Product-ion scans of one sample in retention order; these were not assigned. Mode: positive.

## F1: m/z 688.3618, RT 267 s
strong (>30%): 230.1147
medium (5-30%): 231.1172 229.1524 594.3221 609.3394 337.2209 212.1041 365.2182 610.3400 331.1626

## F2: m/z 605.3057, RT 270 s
strong (>30%): 425.2104 241.1536 230.1129 213.1598
medium (5-30%): 229.1564 263.1418 425.7102 245.1137 297.1846 211.1447

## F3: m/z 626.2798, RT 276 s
strong (>30%): 383.1994 229.1365 399.1718 384.2030
medium (5-30%): 230.0941 300.1701 201.1079 215.1205 408.1584 136.0679

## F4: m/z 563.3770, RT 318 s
strong (>30%): 563.3772
medium (5-30%): 346.9682 229.1048 370.9875 234.9855 356.1487 389.0370 311.0746 207.9927 439.0637

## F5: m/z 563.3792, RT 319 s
strong (>30%): 563.3795
medium (5-30%): 401.0527 363.2334 359.9560 378.0823 171.1572 181.0836 187.1118 374.9193 545.2875

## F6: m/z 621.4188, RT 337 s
strong (>30%): 621.4164
medium (5-30%): 352.2130 446.1526 324.9669 441.2157 240.9036 351.9780 367.2637 399.1197 608.4645

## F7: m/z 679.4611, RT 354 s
strong (>30%): 679.4584
medium (5-30%): 166.9801 261.0298 329.0041 140.0106 352.1350 554.8169 324.2116 590.8485 677.4441

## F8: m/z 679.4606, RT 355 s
strong (>30%): 679.4631
medium (5-30%): 437.1845 367.0011 407.1304 407.9330 293.0316 386.1021 585.1937 530.9274 229.0869

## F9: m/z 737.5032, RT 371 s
strong (>30%): 737.5057 437.1930 438.1976
medium (5-30%): 433.9757 139.0359 181.7955 366.2243 247.0801 485.8335 283.0385

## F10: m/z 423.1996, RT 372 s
strong (>30%): 423.1987
medium (5-30%): 248.9769 192.0767 213.9464 393.7446 178.0519 149.0158 161.0130 224.9385 243.9679

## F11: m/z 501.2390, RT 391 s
strong (>30%): 335.1537 317.1449 353.1607 336.1610 409.1928
medium (5-30%): 410.1961 354.1620 142.0384 112.0275 329.1556

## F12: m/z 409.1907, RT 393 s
strong (>30%): 335.1568 353.1653 317.1457
medium (5-30%): 215.0648 86.0991 307.1120 195.0031 409.1967 336.2045 324.2191

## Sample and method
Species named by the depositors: Homo sapiens
Mass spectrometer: maXis
Preparation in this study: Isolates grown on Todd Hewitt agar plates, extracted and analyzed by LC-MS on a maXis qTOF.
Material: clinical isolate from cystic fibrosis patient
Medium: Todd Hewitt agar
Title: CF Strains Todd Hewitt Agar
Tags: Cystic fibrosis, bacterial isolates
Repository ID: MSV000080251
